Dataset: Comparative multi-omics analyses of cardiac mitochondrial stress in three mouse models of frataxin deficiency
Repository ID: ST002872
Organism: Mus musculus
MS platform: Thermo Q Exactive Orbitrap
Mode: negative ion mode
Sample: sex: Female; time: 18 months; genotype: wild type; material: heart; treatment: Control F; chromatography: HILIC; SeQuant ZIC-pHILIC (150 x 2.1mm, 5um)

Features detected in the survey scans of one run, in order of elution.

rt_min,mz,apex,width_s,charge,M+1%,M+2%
1.94,205.035,1.9e4,9,-,-,-
1.96,553.285,9.9e4,9,1,35,-
1.96,323.106,8.1e4,14,-,-,-
1.96,443.088,6.3e4,10,-,-,-
1.96,313.078,6.0e4,25,-,-,-
1.96,251.132,5.1e4,7,-,-,-
1.96,155.865,2.3e4,7,-,-,-
1.96,389.291,2.2e4,70,-,-,-
1.98,333.074,1.7e5,7,-,-,-
1.98,237.116,1.3e5,7,-,-,-
1.98,297.153,9.8e4,11,-,-,-
1.98,469.301,7.6e4,12,-,-,-
1.98,351.045,4.8e4,9,-,-,-
1.98,171.831,3.9e4,21,-,-,-
1.98,149.945,3.8e4,48,-,-,-
1.98,459.273,3.0e4,10,-,-,-
1.98,177.048,2.6e4,24,-,-,-
1.98,119.025,2.4e4,138,-,-,-
1.98,685.376,2.1e4,7,-,-,-
2.00,239.060,1.4e5,27,-,-,-
2.00,167.837,6.6e4,31,-,-,-
2.00,379.076,6.4e4,9,-,-,-
2.00,411.260,4.3e4,12,-,-,-
2.00,150.042,4.1e4,51,-,-,-
2.00,337.015,3.6e4,7,-,-,-
2.00,283.110,2.9e4,7,-,-,-
2.00,445.186,2.6e4,10,-,-,-
2.00,283.137,2.5e4,6,-,-,-
2.00,132.868,2.3e4,103,-,-,-
2.00,128.018,1.8e4,65,-,-,-
2.02,169.834,6.4e4,31,-,-,-
2.02,288.997,6.2e4,9,-,-,-
2.02,130.042,5.9e4,24,-,-,-
2.02,154.026,5.0e4,66,-,-,-
2.02,223.028,2.9e4,26,-,-,-
2.02,197.118,2.7e4,15,-,-,-
2.04,209.949,7.4e4,20,-,-,-
2.04,269.122,4.2e4,9,-,-,-
2.04,212.075,3.8e4,11,-,-,-
2.04,239.067,2.4e4,38,-,-,-
2.04,134.897,2.4e4,144,-,-,-
2.06,368.174,8.3e4,12,-,-,-
2.06,125.900,4.1e4,9,-,-,-
2.06,253.217,2.6e4,30,-,-,-
2.06,343.152,2.2e4,6,-,-,-
2.06,195.066,2.0e4,167,-,-,-
2.08,281.143,1.8e5,9,-,-,-
2.08,367.233,1.3e5,11,-,-,-
2.08,341.155,4.1e4,11,-,-,-
2.08,255.106,3.1e4,6,-,-,-
2.08,144.964,3.0e4,5,-,-,-
2.08,177.048,2.8e4,7,-,-,-
2.08,191.046,2.2e4,181,-,-,-
2.08,109.034,2.1e4,59,-,-,-
2.08,217.035,1.9e4,16,-,-,-
2.10,447.134,5.0e4,14,-,-,-
2.10,228.205,4.3e4,25,-,-,-
2.10,249.186,3.9e4,10,-,-,-
2.10,146.987,3.7e4,6,-,-,-
2.10,777.411,2.9e4,15,-,-,-
2.10,297.243,2.7e4,21,-,-,-
2.10,240.059,2.4e4,19,-,-,-
2.10,170.011,2.2e4,9,-,-,-
2.10,144.038,2.2e4,33,-,-,-
2.10,195.077,1.9e4,7,-,-,-
2.10,151.008,1.8e4,34,-,-,-
2.12,274.979,7.4e4,7,-,-,-
2.12,267.196,4.4e4,14,-,-,-
2.12,109.001,4.1e4,29,-,-,-
2.12,177.032,3.9e4,425,-,-,-
2.12,125.900,3.8e4,14,-,-,-
2.12,315.064,3.4e4,10,-,-,-
2.12,263.132,3.3e4,11,-,-,-
2.12,821.437,2.1e4,9,-,-,-
2.12,194.082,1.9e4,30,-,-,-
2.14,269.212,5.6e4,19,-,-,-
2.14,247.170,2.9e4,9,-,-,-
2.14,145.041,2.8e4,354,-,-,-
2.17,213.186,1.1e5,15,-,-,-
2.17,233.046,7.5e4,9,-,-,-
2.17,225.186,7.2e4,11,-,-,-
2.17,237.149,5.7e4,14,-,-,-
2.17,243.196,4.2e4,13,-,-,-
2.17,733.386,3.7e4,15,-,-,-
2.17,309.192,3.5e4,11,-,-,-
2.17,265.181,2.3e4,8,-,-,-
2.17,150.003,1.9e4,21,-,-,-
2.17,271.191,1.9e4,8,-,-,-
2.19,223.170,1.3e5,11,1,17,-
2.19,211.170,5.6e4,11,-,-,-
2.19,309.171,4.1e4,14,-,-,-
2.19,223.134,3.4e4,16,-,-,-
2.19,279.057,3.2e4,26,-,-,-
2.19,277.144,3.1e4,27,-,-,-
2.19,221.154,3.0e4,6,-,-,-
2.19,229.181,2.7e4,9,-,-,-
2.19,649.364,2.0e4,9,-,-,-
2.19,167.071,2.0e4,187,-,-,-
2.19,255.196,2.0e4,5,-,-,-
2.21,241.181,1.4e5,11,1,16,-
2.21,645.333,6.7e4,13,1,35,-
2.21,601.307,6.5e4,14,-,-,-
2.21,689.359,6.1e4,15,-,-,-
2.21,319.158,5.6e4,9,-,-,-
2.21,561.312,3.9e4,11,-,-,-
2.21,605.339,3.0e4,13,-,-,-
2.21,270.207,2.7e4,6,-,-,-
2.21,193.062,2.1e4,173,-,-,-
2.21,225.019,2.0e4,18,-,-,-
2.21,164.994,1.7e4,13,-,-,-
2.23,293.176,1.3e5,11,1,23,-
2.23,252.038,3.8e4,24,-,-,-
2.23,225.062,2.8e4,20,-,-,-
2.23,177.047,2.8e4,43,-,-,-
2.23,184.032,2.6e4,16,-,-,-
2.23,271.228,2.3e4,14,-,-,-
2.23,245.176,2.2e4,5,-,-,-
2.23,174.019,2.0e4,144,-,-,-
2.23,113.049,1.9e4,21,-,-,-
2.25,239.165,1.7e5,10,1,18,-
2.25,197.155,1.5e5,10,-,-,-
2.25,274.112,6.1e4,9,-,-,-
2.25,517.286,4.3e4,11,-,-,-
2.25,254.035,3.0e4,20,-,-,-
2.25,224.985,2.2e4,6,-,-,-
2.25,177.055,2.1e4,61,-,-,-
2.25,83.014,1.7e4,25,-,-,-
2.25,152.002,1.6e4,14,-,-,-
2.27,557.281,4.4e4,13,-,-,-
2.27,124.984,3.2e4,30,-,-,-
2.27,231.160,3.0e4,10,-,-,-
2.27,227.165,2.9e4,33,-,-,-
2.27,404.015,2.5e4,6,-,-,-
2.27,217.035,2.0e4,9,-,-,-
2.29,185.154,1.5e5,13,-,-,-
2.29,201.149,5.5e4,10,-,-,-
2.29,473.260,4.9e4,10,-,-,-
2.29,295.122,3.0e4,10,-,-,-
2.29,405.228,2.7e4,14,-,-,-
2.29,152.012,2.2e4,103,-,-,-
2.29,160.025,1.7e4,54,-,-,-
2.31,215.165,1.5e5,13,1,14,-
2.31,209.118,1.1e5,10,-,-,-
2.31,149.988,8.2e4,35,-,-,-
2.31,195.139,7.8e4,10,-,-,-
2.31,149.989,7.0e4,8,-,-,-
2.31,279.973,5.1e4,9,-,-,-
2.31,277.976,5.0e4,10,-,-,-
2.31,197.082,2.3e4,133,-,-,-
2.31,102.028,2.0e4,10,-,-,-
2.33,130.042,5.2e4,8,-,-,-
2.33,109.000,4.8e4,22,-,-,-
2.33,429.234,4.4e4,11,-,-,-
2.33,513.255,3.2e4,10,-,-,-
2.33,244.137,1.9e4,5,-,-,-
2.33,313.238,1.8e4,8,-,-,-
2.35,121.041,4.9e4,53,-,-,-
2.35,255.010,3.7e4,8,-,-,-
2.35,193.123,2.6e4,6,-,-,-
2.35,183.077,2.0e4,24,-,-,-
2.35,235.046,1.8e4,160,-,-,-
2.35,251.129,1.8e4,13,-,-,-
2.37,272.096,6.0e4,10,-,-,-
2.37,223.020,5.8e4,10,-,-,-
2.37,125.900,4.1e4,9,-,-,-
2.37,118.992,3.6e4,10,-,-,-
2.37,198.041,2.3e4,37,-,-,-
2.37,204.924,1.6e4,10,-,-,-
2.37,212.056,1.6e4,5,-,-,-
2.40,162.982,7.3e4,10,-,-,-
2.40,183.139,4.4e4,15,-,-,-
2.40,385.208,3.2e4,9,-,-,-
2.40,168.041,1.9e4,88,-,-,-
2.42,260.096,3.4e4,9,-,-,-
2.42,322.037,2.7e4,10,-,-,-
2.42,311.223,2.4e4,10,-,-,-
2.42,469.228,2.0e4,6,-,-,-
2.42,179.014,1.8e4,15,-,-,-
2.42,177.905,1.7e4,35,-,-,-
2.42,197.020,1.7e4,6,-,-,-
2.44,211.134,1.1e5,11,-,-,-
2.44,110.044,2.2e4,48,-,-,-
2.44,171.041,2.2e4,198,-,-,-
2.46,185.118,1.7e5,10,1,10,-
2.46,253.144,6.4e4,18,-,-,-
2.46,169.123,5.2e4,15,-,-,-
2.46,227.041,4.9e4,9,-,-,-
2.46,215.129,4.4e4,12,-,-,-
2.46,125.900,3.0e4,14,-,-,-
2.46,184.938,2.4e4,45,-,-,-
2.48,97.041,2.7e4,78,-,-,-
2.48,185.057,2.3e4,191,-,-,-
2.48,167.108,1.8e4,13,-,-,-
2.50,321.044,8.0e4,14,-,-,-
2.50,249.032,3.2e4,8,-,-,-
2.50,175.025,2.4e4,132,-,-,-
2.52,144.045,1.8e5,10,-,-,-
2.52,108.997,2.8e4,85,-,-,-
2.52,217.144,2.5e4,12,-,-,-
2.52,118.030,2.2e4,33,-,-,-
2.52,112.982,2.1e4,40,-,-,-
2.52,283.155,1.6e4,6,-,-,-
2.55,173.118,1.4e5,10,-,-,-
2.55,251.088,9.6e4,10,-,-,-
2.55,149.988,8.4e4,13,-,-,-
2.55,149.945,3.5e4,52,-,-,-
2.55,83.014,1.7e4,19,-,-,-
2.55,143.021,1.6e4,13,-,-,-
2.57,183.102,5.0e4,14,-,-,-
2.57,125.900,4.1e4,17,-,-,-
2.57,109.001,4.0e4,19,-,-,-
2.57,282.098,3.0e4,8,-,-,-
2.57,258.080,1.8e4,10,-,-,-
2.57,205.062,1.8e4,13,-,-,-
2.57,207.066,1.7e4,36,-,-,-
2.57,242.221,1.7e4,9,-,-,-
2.59,155.108,6.0e4,14,-,-,-
2.59,201.077,2.3e4,178,-,-,-
2.61,315.196,2.3e4,15,-,-,-
2.61,192.103,2.2e4,52,-,-,-
2.61,166.993,2.0e4,36,-,-,-
2.61,143.054,1.8e4,45,-,-,-
2.61,126.970,1.7e4,28,-,-,-
2.63,221.082,5.4e4,8,-,-,-
2.63,195.030,3.2e4,20,-,-,-
2.63,201.906,2.8e4,104,-,-,-
2.63,177.048,2.6e4,47,-,-,-
2.63,417.322,1.7e4,32,-,-,-
2.65,130.042,5.4e4,17,-,-,-
2.65,244.065,4.6e4,8,-,-,-
2.65,199.072,1.7e4,9,-,-,-
2.65,102.028,1.7e4,50,-,-,-
2.67,248.080,8.3e4,21,2,38,-
2.67,149.989,7.6e4,14,-,-,-
2.67,228.070,2.3e4,5,-,-,-
2.67,132.057,1.8e4,12,-,-,-
2.69,177.092,4.5e4,15,-,-,-
2.69,225.113,2.3e4,10,-,-,-
2.69,166.026,1.7e4,19,-,-,-
2.69,109.009,1.6e4,30,-,-,-
2.72,288.091,3.6e4,9,-,-,-
2.72,203.129,2.1e4,10,-,-,-
2.72,172.830,1.6e4,17,-,-,-
2.74,271.985,5.6e4,9,-,-,-
2.74,183.004,3.8e4,9,-,-,-
2.74,153.092,3.4e4,12,-,-,-
2.74,135.056,1.9e4,124,-,-,-
2.74,255.160,1.8e4,13,-,-,-
2.76,109.001,3.8e4,14,-,-,-
2.76,202.055,2.1e4,9,-,-,-
2.76,122.061,2.0e4,26,-,-,-
2.76,202.091,2.0e4,5,-,-,-
2.76,113.027,1.9e4,18,-,-,-
2.76,301.056,1.8e4,14,-,-,-
2.76,137.043,1.6e4,12,-,-,-
2.78,271.086,3.3e4,12,-,-,-
2.78,125.061,2.3e4,190,-,-,-
2.80,141.092,6.2e4,21,-,-,-
2.80,225.017,6.1e4,9,-,-,-
2.80,214.988,4.7e4,8,-,-,-
2.80,242.007,3.4e4,6,-,-,-
2.80,268.068,2.6e4,5,-,-,-
2.80,183.041,1.8e4,37,-,-,-
2.80,151.021,1.7e4,27,-,-,-
2.80,164.028,1.6e4,27,-,-,-
2.82,149.988,8.4e4,27,-,-,-
2.82,109.000,4.5e4,51,-,-,-
2.84,93.009,2.6e4,189,-,-,-
2.84,237.072,2.3e4,5,-,-,-
2.87,236.096,5.6e4,8,-,-,-
2.87,107.025,2.9e4,81,-,-,-
2.87,172.025,1.7e4,14,-,-,-
2.87,175.061,1.7e4,14,-,-,-
2.89,125.900,3.3e4,15,-,-,-
2.89,256.101,2.8e4,9,-,-,-
2.89,200.129,2.3e4,9,-,-,-
2.89,198.041,2.3e4,22,-,-,-
2.89,194.082,1.8e4,49,-,-,-
2.89,205.025,1.6e4,10,-,-,-
2.91,187.097,1.2e5,13,-,-,-
2.91,186.077,2.1e4,27,-,-,-
2.91,276.108,1.9e4,5,-,-,-
2.91,195.030,1.7e4,5,-,-,-
2.93,229.144,6.6e4,8,-,-,-
2.93,154.026,4.7e4,70,-,-,-
2.93,125.097,3.6e4,8,-,-,-
2.93,274.076,2.7e4,5,-,-,-
2.93,170.082,2.6e4,193,-,-,-
2.93,197.118,2.2e4,17,-,-,-
2.93,127.897,1.6e4,25,-,-,-
2.95,241.073,1.7e5,10,1,16,-
2.95,190.108,1.4e5,6,-,-,-
2.95,112.988,6.9e4,10,-,-,-
2.95,330.057,4.7e4,9,-,-,-
2.95,225.113,4.1e4,5,-,-,-
2.95,186.113,3.8e4,5,-,-,-
2.95,249.149,3.7e4,157,-,-,-
2.95,346.223,3.6e4,5,-,-,-
2.95,189.113,2.9e4,6,-,-,-
2.95,139.076,2.7e4,14,-,-,-
2.95,227.129,2.5e4,21,-,-,-
2.95,250.130,2.4e4,5,-,-,-
2.95,416.265,2.1e4,5,-,-,-
2.95,213.113,1.9e4,28,-,-,-
2.95,172.106,1.8e4,18,-,-,-
2.95,234.064,1.8e4,5,-,-,-
2.95,181.087,1.8e4,72,-,-,-
2.97,145.087,1.7e5,8,-,-,-
2.97,514.284,1.3e5,8,1,27,-
2.97,188.039,1.0e5,5,-,-,-
2.97,187.134,9.6e4,9,-,-,-
2.97,331.191,3.4e4,8,-,-,-
2.97,199.061,2.0e4,46,-,-,-
2.97,277.144,2.0e4,75,-,-,-
2.97,144.038,1.9e4,97,-,-,-
2.97,215.092,1.8e4,19,-,-,-
2.99,124.007,1.6e5,6,-,-,-
2.99,122.072,7.7e4,9,-,-,-
2.99,207.012,3.6e4,9,-,-,-
2.99,390.250,3.4e4,6,-,-,-
2.99,175.097,3.2e4,13,-,-,-
2.99,234.976,2.1e4,46,-,-,-
2.99,232.082,1.8e4,10,-,-,-
2.99,182.082,1.6e4,6,-,-,-
3.02,228.160,2.6e4,8,-,-,-
3.02,166.994,2.1e4,36,-,-,-
3.04,232.065,7.6e4,13,-,-,-
3.04,171.077,1.8e4,67,-,-,-
3.04,140.072,1.8e4,163,-,-,-
3.04,343.212,1.7e4,6,-,-,-
3.06,265.148,2.3e4,17,-,-,-
3.06,212.056,1.8e4,18,-,-,-
3.08,112.981,3.4e4,80,-,-,-
3.10,114.936,1.8e5,5,-,-,-
3.10,125.900,3.4e4,26,-,-,-
3.10,221.025,1.9e4,25,-,-,-
3.12,112.982,3.7e4,31,-,-,-
3.12,177.048,2.6e4,28,-,-,-
3.12,179.014,2.0e4,28,-,-,-
3.15,114.990,3.0e4,30,-,-,-
3.15,194.906,2.3e4,73,-,-,-
3.15,231.087,2.2e4,97,-,-,-
3.15,113.018,1.8e4,18,-,-,-
3.17,114.936,1.6e5,24,-,-,-
3.17,254.013,5.5e4,22,-,-,-
3.17,197.963,5.0e4,15,-,-,-
3.17,174.986,2.6e4,21,-,-,-
3.17,132.982,1.9e4,26,-,-,-
3.17,173.994,1.7e4,10,-,-,-
3.17,143.021,1.7e4,41,-,-,-
3.19,149.988,7.7e4,30,-,-,-
3.19,112.981,4.1e4,28,-,-,-
3.19,130.060,2.3e4,42,-,-,-
3.19,126.970,2.1e4,48,-,-,-
3.19,100.012,2.1e4,41,-,-,-
3.19,112.954,1.9e4,19,-,-,-
3.19,112.991,1.9e4,17,-,-,-
3.19,205.025,1.8e4,45,-,-,-
3.21,356.103,5.4e4,26,-,-,-
3.21,269.212,1.8e4,23,-,-,-
3.23,172.991,8.3e4,17,-,-,-
3.23,205.072,1.6e4,27,-,-,-
3.25,101.981,2.3e4,154,-,-,-
3.25,160.061,2.0e4,9,-,-,-
3.25,222.077,1.8e4,84,-,-,-
3.25,138.039,1.8e4,45,-,-,-
3.28,181.009,4.1e4,121,-,-,-
3.28,83.014,1.7e4,19,-,-,-
3.30,149.010,2.2e4,79,-,-,-
3.30,179.056,1.6e4,15,-,-,-
3.32,303.037,2.2e4,85,-,-,-
3.32,175.061,2.0e4,26,-,-,-
3.34,122.036,2.0e4,23,-,-,-
3.34,429.050,1.9e4,181,-,-,-
3.34,207.066,1.9e4,49,-,-,-
3.36,220.082,3.7e4,28,-,-,-
3.36,239.129,1.9e4,10,-,-,-
3.36,417.322,1.8e4,12,-,-,-
3.36,239.067,1.7e4,28,-,-,-
3.36,199.072,1.7e4,59,-,-,-
3.38,130.042,5.3e4,24,-,-,-
3.38,114.030,3.3e4,122,-,-,-
3.38,166.026,1.8e4,9,-,-,-
3.40,193.050,2.9e4,49,-,-,-
3.42,109.000,5.2e4,26,-,-,-
3.45,234.098,1.7e5,28,-,-,-
3.45,210.054,2.4e4,18,-,-,-
3.45,206.046,2.1e4,161,-,-,-
3.45,152.002,2.1e4,39,-,-,-
3.45,248.960,2.1e4,14,-,-,-
3.47,121.041,1.7e5,26,1,8,-
3.47,125.900,2.6e4,17,-,-,-
3.47,167.837,1.7e4,8,-,-,-
3.49,118.904,1.9e4,17,-,-,-
3.51,149.988,8.7e4,70,-,-,-
3.51,149.946,3.2e4,55,-,-,-
3.51,134.897,2.3e4,68,-,-,-
3.51,116.907,2.1e4,18,-,-,-
3.51,235.102,1.8e4,19,-,-,-
3.51,150.004,1.6e4,14,-,-,-
